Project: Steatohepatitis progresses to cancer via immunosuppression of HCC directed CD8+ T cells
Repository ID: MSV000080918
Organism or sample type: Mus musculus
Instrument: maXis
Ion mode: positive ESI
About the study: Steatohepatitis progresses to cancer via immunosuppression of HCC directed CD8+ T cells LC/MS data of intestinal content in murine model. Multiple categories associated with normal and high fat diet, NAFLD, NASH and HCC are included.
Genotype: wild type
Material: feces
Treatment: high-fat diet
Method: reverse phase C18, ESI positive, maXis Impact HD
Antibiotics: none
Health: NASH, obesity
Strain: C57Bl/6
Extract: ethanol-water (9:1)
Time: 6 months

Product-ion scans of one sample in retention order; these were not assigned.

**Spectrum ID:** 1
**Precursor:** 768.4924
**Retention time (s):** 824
mz	rel. int. (%)
768.4918	100
766.5423	15
765.5323	15
764.5307	8
729.4886	6
725.4473	6
626.5177	14
625.5217	27
226.0216	6
185.9928	7
184.0727	25
167.9800	16
164.0065	7
124.9363	6

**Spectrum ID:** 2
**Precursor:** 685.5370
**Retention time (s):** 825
mz	rel. int. (%)
685.5385	100
683.5197	16
682.5419	6
631.4954	7
573.5364	5
567.9041	4
445.3614	6
383.2617	5
369.3506	10
315.2272	5
263.1589	8
203.9696	5
102.1243	4
101.0700	31

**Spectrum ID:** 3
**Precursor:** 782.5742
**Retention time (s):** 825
mz	rel. int. (%)
782.5742	39
780.5701	9
780.5289	11
780.4537	5
780.3995	6
779.5341	5
778.5469	9
710.5213	4
506.2650	4
185.0776	15
184.0729	100
163.1467	4
146.9851	7
106.0644	3

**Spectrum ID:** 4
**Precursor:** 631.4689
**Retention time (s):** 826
mz	rel. int. (%)
631.4678	100
629.5175	16
613.5322	3
561.4946	3
560.5126	7
500.5433	3
371.0973	6
325.2110	4
324.2033	18
307.2632	5
268.2207	3
267.1290	8
264.2670	4
223.0664	3

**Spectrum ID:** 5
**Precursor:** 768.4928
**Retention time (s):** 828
mz	rel. int. (%)
768.4904	100
766.5232	10
765.5231	22
764.5200	11
730.4835	12
729.4908	17
631.5032	13
625.5216	22
624.4952	9
184.0737	32
182.9775	8
167.9801	15
164.0067	16
120.9695	9

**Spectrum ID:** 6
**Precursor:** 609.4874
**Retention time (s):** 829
mz	rel. int. (%)
609.4857	100
607.5593	5
607.4692	5
573.5325	4
527.5031	6
520.5203	5
476.3767	5
449.4032	7
370.2413	4
330.2583	17
327.3273	4
302.2267	7
223.1227	7
98.1048	5

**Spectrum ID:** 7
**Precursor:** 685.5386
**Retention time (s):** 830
mz	rel. int. (%)
685.5443	100
683.6530	5
683.5439	7
642.4430	8
561.5055	8
560.5058	5
545.4974	6
376.3337	5
324.2086	7
319.2365	5
219.0193	4
207.1637	5
145.9951	5
93.0719	5

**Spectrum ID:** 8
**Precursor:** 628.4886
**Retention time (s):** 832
mz	rel. int. (%)
626.4874	7
626.3871	6
625.5500	7
625.3959	13
562.5050	6
561.5040	41
560.5021	100
371.0967	7
297.0828	8
267.1357	10
262.2723	6
223.0613	14
217.0384	6
113.0587	6

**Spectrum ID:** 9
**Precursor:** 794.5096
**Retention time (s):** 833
mz	rel. int. (%)
794.5104	100
792.5563	4
651.5295	4
621.4162	5
363.9133	5
291.2113	4
226.0269	9
185.9896	9
184.0719	21
167.9799	16
146.9804	6
117.0941	4
115.0734	4
88.0392	4

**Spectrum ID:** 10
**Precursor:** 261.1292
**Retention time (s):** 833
mz	rel. int. (%)
261.1289	100
245.1321	5
219.1708	11
213.1060	10
201.0609	5
150.1013	10
135.0940	7
131.0830	7
115.0527	8

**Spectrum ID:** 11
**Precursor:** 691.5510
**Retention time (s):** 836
mz	rel. int. (%)
691.5492	100
689.5765	13
689.5282	5
689.4590	5
688.5410	8
657.4938	5
551.5174	5
365.2117	4
339.2620	4
318.2838	4
280.8015	4
208.2139	4
184.0714	13
179.1086	4

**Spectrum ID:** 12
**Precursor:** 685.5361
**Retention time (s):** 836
mz	rel. int. (%)
685.5392	100
683.5546	6
683.4689	9
682.6895	4
682.5417	5
666.5184	4
656.5338	5
631.4682	6
314.2803	5
313.2787	12
311.2563	4
308.3099	4
275.1842	4
264.2351	7

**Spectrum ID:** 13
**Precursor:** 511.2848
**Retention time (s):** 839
mz	rel. int. (%)
511.2862	40
465.4062	3
327.1924	2
287.0874	3
280.0926	3
267.1134	3
161.0789	2
160.9449	6
144.9342	3
143.9359	3
142.9380	100

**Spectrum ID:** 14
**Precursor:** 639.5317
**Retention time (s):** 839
mz	rel. int. (%)
639.5321	100
637.6704	5
637.5223	15
636.4985	10
488.1751	5
473.8488	5
373.3331	6
346.2419	6
311.2513	5
267.8453	5
223.1351	6
121.1045	6
117.9615	7
115.0802	6

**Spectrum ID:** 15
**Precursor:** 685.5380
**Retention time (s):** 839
mz	rel. int. (%)
685.5344	100
683.5214	12
682.5386	9
547.1998	4
546.5284	3
519.3418	4
370.3495	5
341.2430	3
309.2652	5
282.2691	3
234.1360	4
207.1820	4
125.0996	4
101.0690	3

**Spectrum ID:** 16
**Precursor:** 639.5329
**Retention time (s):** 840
mz	rel. int. (%)
639.5292	100
637.5137	8
636.5040	5
636.4512	2
619.5546	4
405.3671	4
399.1916	2
395.4055	3
337.1716	3
333.2707	3
262.1897	3
246.2241	2
225.7370	3
161.1274	4

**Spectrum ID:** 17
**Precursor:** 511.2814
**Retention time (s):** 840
mz	rel. int. (%)
511.2776	23
509.4873	3
508.4631	3
491.4923	3
382.0017	2
282.2726	3
252.2017	3
246.2401	3
178.9525	3
160.9513	13
144.9339	4
142.9380	100
123.1092	3
95.0878	4

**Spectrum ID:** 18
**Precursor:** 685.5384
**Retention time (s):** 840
mz	rel. int. (%)
685.5352	100
683.4998	18
682.5667	11
682.5018	5
652.4850	4
631.4641	4
371.3596	5
370.3509	6
369.3403	7
249.2484	4
247.1546	4
241.1809	4
207.1452	4
101.0696	6

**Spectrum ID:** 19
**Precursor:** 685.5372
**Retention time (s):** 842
mz	rel. int. (%)
685.5385	100
683.5176	9
683.4684	7
682.6230	5
682.5496	10
682.5053	4
449.4001	4
370.3482	4
369.3159	6
344.2840	4
262.1919	4
225.0966	4
101.0698	6
97.1053	3

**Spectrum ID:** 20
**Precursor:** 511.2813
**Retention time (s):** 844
mz	rel. int. (%)
511.2867	34
493.3593	4
489.8076	7
472.9834	6
347.1051	4
311.1737	4
293.1634	5
255.1928	4
187.1483	4
160.9528	4
144.9359	6
142.9372	100
133.0909	9
89.0588	5

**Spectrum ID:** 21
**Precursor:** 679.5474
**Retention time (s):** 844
mz	rel. int. (%)
679.5504	100
677.5877	5
677.4081	6
676.5825	5
571.5022	4
542.5032	3
539.4958	3
538.5103	8
537.4839	22
340.2620	4
309.2778	5
299.2568	4
151.1433	3
81.0718	3

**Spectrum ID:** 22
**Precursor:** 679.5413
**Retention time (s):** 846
mz	rel. int. (%)
679.5464	100
677.5168	9
607.3826	4
538.4927	13
537.4977	6
463.3362	4
347.2483	5
307.2626	8
298.7520	5
195.0594	4
179.1021	4
143.1140	5
142.9350	10
81.0697	6

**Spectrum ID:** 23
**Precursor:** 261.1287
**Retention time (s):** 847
mz	rel. int. (%)
261.1284	100
259.2126	14
245.1654	9
220.1930	24
132.0339	21
119.0824	29

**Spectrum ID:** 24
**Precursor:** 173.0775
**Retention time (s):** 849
mz	rel. int. (%)
173.0767	100
130.0549	11
101.0683	4

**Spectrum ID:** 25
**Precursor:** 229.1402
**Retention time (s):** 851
mz	rel. int. (%)
229.1402	100
211.1278	6
190.1140	8
189.9825	10
189.1118	9
187.0627	7
163.9726	10
159.9624	8
154.0891	8
149.0631	8
148.0824	4
137.0617	10
97.1023	11
82.9465	11

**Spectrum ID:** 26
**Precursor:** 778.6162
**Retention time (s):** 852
mz	rel. int. (%)
778.6191	100
776.5515	8
776.5143	9
774.5463	8
733.4827	5
723.5242	4
719.4647	4
611.5019	6
595.4588	5
387.2896	12
264.2712	7
185.0763	5
184.0721	62
146.9781	6

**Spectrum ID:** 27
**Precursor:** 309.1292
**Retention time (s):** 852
mz	rel. int. (%)
309.1292	100
307.1762	7
307.1527	9
227.1381	8
209.1390	8
107.9685	7
82.9438	9

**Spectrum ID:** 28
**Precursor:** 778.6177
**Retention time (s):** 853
mz	rel. int. (%)
778.6187	100
776.5262	26
775.5279	14
774.5315	12
723.5388	7
719.4712	8
639.5281	11
636.5154	10
613.5151	6
595.4709	9
387.2863	9
264.2668	11
185.0752	7
184.0719	76

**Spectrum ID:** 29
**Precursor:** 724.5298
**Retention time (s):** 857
mz	rel. int. (%)
724.5350	90
722.4644	34
686.4344	53
685.4375	100
666.4926	60
659.4977	17
584.5123	15
583.5208	28
542.4902	34
484.2759	18
364.2589	69
362.2745	30
361.2763	99
81.0713	14

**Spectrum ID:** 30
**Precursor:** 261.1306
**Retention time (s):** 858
mz	rel. int. (%)
261.1273	100
217.9090	8
189.0886	12
165.1101	13
135.0791	10
129.0691	12

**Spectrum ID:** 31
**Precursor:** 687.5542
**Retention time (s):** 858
mz	rel. int. (%)
687.5504	100
685.5352	20
685.4431	33
685.2094	3
684.5945	6
684.5052	3
683.9746	3
633.5088	3
524.5006	3
373.9109	3
369.3550	3
162.1300	3
98.1042	3
81.0737	3

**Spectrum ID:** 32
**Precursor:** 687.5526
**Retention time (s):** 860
mz	rel. int. (%)
687.5521	100
685.5355	19
685.4405	28
683.9903	3
668.4555	3
633.4827	4
627.9879	3
391.2297	3
369.3531	4
302.2907	3
263.1685	3
247.8243	3
167.9727	3
81.0320	3

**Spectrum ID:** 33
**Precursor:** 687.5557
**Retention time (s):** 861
mz	rel. int. (%)
687.5544	100
685.5422	5
685.4318	23
683.5339	2
583.6133	2
545.0317	3
360.7409	2
351.2189	2
233.1722	3
223.1310	4
185.0069	3
184.0678	4
101.0691	2
97.0665	2

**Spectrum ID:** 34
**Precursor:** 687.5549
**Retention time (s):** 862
mz	rel. int. (%)
687.5519	100
685.5314	12
685.4371	20
685.3584	3
685.0718	3
633.4599	2
594.5225	2
412.3211	2
405.3089	2
287.0150	3
167.9774	2
157.1213	2
134.0951	2
101.0722	2

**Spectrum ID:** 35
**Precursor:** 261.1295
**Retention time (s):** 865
mz	rel. int. (%)
261.1285	100
244.2632	7
244.1508	20
203.0612	7
189.0979	10
177.1161	10
147.0425	8
123.0743	5

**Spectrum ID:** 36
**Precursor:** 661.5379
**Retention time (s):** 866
mz	rel. int. (%)
661.5419	100
659.5975	7
659.5560	26
659.5051	20
659.1990	6
658.5491	55
657.5534	8
641.5504	6
592.4709	5
563.3648	6
521.4227	6
264.1663	7
263.1613	6
137.1316	5

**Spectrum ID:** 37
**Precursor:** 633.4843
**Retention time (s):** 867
mz	rel. int. (%)
633.4841	100
631.5358	15
631.4337	4
630.5241	8
617.5502	5
588.3977	4
326.2185	5
325.2108	5
267.1280	8
241.1169	16
227.0991	6
225.0731	4
174.0567	5
101.0698	5

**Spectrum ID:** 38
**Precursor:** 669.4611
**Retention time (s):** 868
mz	rel. int. (%)
667.7926	10
667.5377	7
667.4552	9
666.5533	9
665.5306	4
635.4857	7
634.4863	26
633.4834	100
631.4698	4
627.4331	5
613.5135	7
611.5059	6
267.1353	7
80.9472	5

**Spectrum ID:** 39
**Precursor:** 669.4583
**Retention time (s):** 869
mz	rel. int. (%)
667.7891	24
667.5269	12
667.4465	16
666.6314	10
666.5572	16
644.5898	17
635.4969	12
634.4840	60
633.4858	100
633.3987	8
627.4294	16
612.4988	9
164.0053	12
80.9474	12

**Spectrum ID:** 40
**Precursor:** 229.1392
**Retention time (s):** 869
mz	rel. int. (%)
229.1398	100
211.1252	9
199.0929	9
189.1124	21
188.8603	6
188.1049	11
187.0596	8
186.1266	8
185.0666	10
169.0865	10
162.9982	6
119.9743	12
84.0443	8

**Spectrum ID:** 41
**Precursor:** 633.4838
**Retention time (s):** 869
mz	rel. int. (%)
633.4842	100
631.5290	15
630.4951	5
618.5468	5
617.5454	6
567.4697	5
326.2118	5
324.2013	10
267.1327	8
261.9090	5
241.1170	5
228.1064	6
227.1008	7
116.9893	5

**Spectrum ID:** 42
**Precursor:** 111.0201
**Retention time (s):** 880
mz	rel. int. (%)
109.0181	8
108.8521	4
106.0137	38
102.9559	6
101.0167	6
100.0132	30
98.0052	20
97.0802	3
97.0095	75
89.0033	9
88.0041	100
87.0050	7
79.9982	3
78.9998	18

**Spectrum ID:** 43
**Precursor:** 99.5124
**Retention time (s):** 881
mz	rel. int. (%)
98.0040	12
97.0101	91
96.0100	8
93.0040	4
92.9462	3
89.9997	4
89.9518	4
89.0073	5
88.0048	100
87.0045	25
80.9959	4
79.9989	9
78.9996	13
77.9960	8

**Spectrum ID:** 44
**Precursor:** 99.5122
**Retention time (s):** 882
mz	rel. int. (%)
98.0060	17
97.0088	100
96.0100	15
94.9386	3
89.0027	8
88.0434	4
88.0044	68
87.0044	44
83.9966	4
78.9998	31
78.0001	11
74.9375	5

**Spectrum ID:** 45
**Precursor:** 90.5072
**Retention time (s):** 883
mz	rel. int. (%)
89.0037	5
88.0235	14
88.0045	87
87.9831	3
87.0596	2
87.0041	100
84.9958	2
82.9975	5
79.0007	23
77.9999	13
77.0141	2
75.0134	2

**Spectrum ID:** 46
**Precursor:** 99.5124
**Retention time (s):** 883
mz	rel. int. (%)
98.0074	10
97.0100	100
96.0091	38
89.0031	7
88.0051	58
87.0046	72
78.9994	21
78.0008	13
74.9375	4

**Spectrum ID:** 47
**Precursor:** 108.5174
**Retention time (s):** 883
mz	rel. int. (%)
107.0142	11
98.0129	34
97.9493	9
97.0095	17
96.0100	100
95.0114	44
90.9475	5
88.0040	34
87.0033	66
86.0068	66

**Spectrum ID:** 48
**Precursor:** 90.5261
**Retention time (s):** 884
mz	rel. int. (%)
89.0027	3
88.0242	15
88.0048	50
87.0046	100
83.9979	5
82.9977	2
80.9955	1
79.9976	2
79.0192	12
78.9983	6
77.9992	14
74.9957	1

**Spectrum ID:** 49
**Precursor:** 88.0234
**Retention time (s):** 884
mz	rel. int. (%)
82.0004	100

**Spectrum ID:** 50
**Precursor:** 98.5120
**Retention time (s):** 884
mz	rel. int. (%)
97.0092	37
96.0089	41
95.0118	4
90.9479	3
90.0093	5
89.9488	2
88.0222	2
88.0053	8
87.0042	100
86.0082	4
82.9973	3
79.0173	2
79.0000	2
77.9991	6

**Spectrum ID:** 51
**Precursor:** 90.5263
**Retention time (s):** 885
mz	rel. int. (%)
89.0235	1
88.0230	16
88.0050	29
87.0609	2
87.0045	100
83.9964	2
82.9959	3
79.0192	8
78.9994	4
77.9994	24
77.0146	2

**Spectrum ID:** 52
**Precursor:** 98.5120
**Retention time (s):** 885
mz	rel. int. (%)
97.0094	20
96.0093	79
95.0291	3
95.0110	5
88.0237	3
88.0049	13
87.0042	100
86.0078	7
82.9967	4
82.9748	2
79.0207	3
79.0000	4
78.0217	2
78.0004	12

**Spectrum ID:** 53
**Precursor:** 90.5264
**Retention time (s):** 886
mz	rel. int. (%)
89.0020	1
88.0232	13
88.0044	23
87.0046	100
86.9443	1
86.0213	2
85.9070	1
84.9496	1
82.9943	2
80.0181	1
79.9972	2
79.0190	9
77.9991	17

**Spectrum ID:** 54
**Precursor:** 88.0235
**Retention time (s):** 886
mz	rel. int. (%)
86.0071	100
78.0007	44

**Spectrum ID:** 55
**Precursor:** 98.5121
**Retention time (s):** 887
mz	rel. int. (%)
97.0104	15
96.9453	2
96.0093	47
95.0306	2
95.0105	7
90.9491	3
88.0211	4
88.0069	6
87.0045	100
86.0060	8
82.9960	6
81.9979	2
78.9979	2
78.0005	21

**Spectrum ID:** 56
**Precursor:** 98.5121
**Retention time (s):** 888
mz	rel. int. (%)
97.0104	5
96.0095	53
95.0118	7
90.9455	5
90.0083	2
88.0036	7
87.0589	2
87.0043	100
86.8905	2
86.0073	4
82.9926	1
77.9985	12
77.0019	1

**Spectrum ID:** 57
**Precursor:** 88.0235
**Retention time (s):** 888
mz	rel. int. (%)
86.0064	100
77.9987	6
77.0032	15

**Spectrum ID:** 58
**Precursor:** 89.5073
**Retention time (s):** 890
mz	rel. int. (%)
87.0917	1
87.0047	100
86.0070	10
82.9969	2
77.9995	14
77.0024	2

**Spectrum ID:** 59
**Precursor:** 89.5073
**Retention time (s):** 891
mz	rel. int. (%)
88.0067	2
87.0046	100
86.0059	3
82.9961	2
77.9996	14

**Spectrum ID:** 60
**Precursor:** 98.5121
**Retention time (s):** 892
mz	rel. int. (%)
97.0112	2
96.0091	52
95.0105	2
90.0070	1
89.0022	1
88.0245	1
88.0025	2
87.0041	100
86.9273	1
86.0059	8
82.9972	3
77.9997	18
77.0051	2

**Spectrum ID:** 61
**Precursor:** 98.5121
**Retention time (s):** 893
mz	rel. int. (%)
97.0089	1
96.0094	60
95.0118	5
90.9468	4
90.0077	3
88.0057	3
87.0044	100
86.0066	7
82.9974	7
77.9995	25

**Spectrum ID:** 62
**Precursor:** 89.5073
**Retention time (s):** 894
mz	rel. int. (%)
88.0042	2
87.0044	100
86.0071	9
82.9983	3
77.9996	19

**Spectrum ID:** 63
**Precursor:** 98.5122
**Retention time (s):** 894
mz	rel. int. (%)
97.0083	3
96.0096	53
95.0131	5
90.9471	2
87.0048	100
86.0057	7
82.9976	6
77.9989	14

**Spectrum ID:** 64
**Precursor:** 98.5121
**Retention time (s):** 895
mz	rel. int. (%)
97.0103	2
96.0096	52
95.0102	3
88.0048	2
87.0045	100
86.0062	7
82.9974	3
82.0014	1
77.9995	18
77.0029	1

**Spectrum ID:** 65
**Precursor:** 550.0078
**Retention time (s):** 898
mz	rel. int. (%)
539.9966	5
539.5015	14
538.9992	18
538.5012	100
537.5011	6
527.9952	5
527.4942	25
526.9932	92
517.9924	5
454.9355	5
453.9465	5
166.9427	5
133.9688	5
115.9591	22

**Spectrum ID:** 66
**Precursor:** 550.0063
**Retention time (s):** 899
mz	rel. int. (%)
540.0012	5
539.4922	8
539.0014	33
538.4999	95
537.4981	5
529.4950	9
527.9982	5
527.4943	21
526.9932	100
525.9930	5
517.9928	6
508.9840	5
133.9686	4
115.9591	15

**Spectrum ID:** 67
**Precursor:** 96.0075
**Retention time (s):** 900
mz	rel. int. (%)
96.0103	21
94.0661	58
93.0602	4
92.0414	4
90.9479	7
89.9649	2
88.9540	6
87.0046	100
86.0067	48
84.0182	3
81.9361	8
81.0344	5
78.0002	27
77.0398	18

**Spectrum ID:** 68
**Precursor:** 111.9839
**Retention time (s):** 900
mz	rel. int. (%)
109.9437	4
106.0144	2
105.0153	2
99.9478	15
99.0132	7
98.0073	4
97.0090	5
96.0094	37
90.9475	7
88.0047	4
87.0047	100
82.9981	3
81.9378	2
77.9996	18

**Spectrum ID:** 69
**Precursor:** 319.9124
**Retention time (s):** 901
mz	rel. int. (%)
295.8926	90
277.8831	22
269.8894	26
267.8988	88
249.8837	100
247.9438	21
231.8668	19
200.8809	20
196.8867	19
180.8834	43
179.8783	21
177.8638	30
164.8956	26
127.8649	21
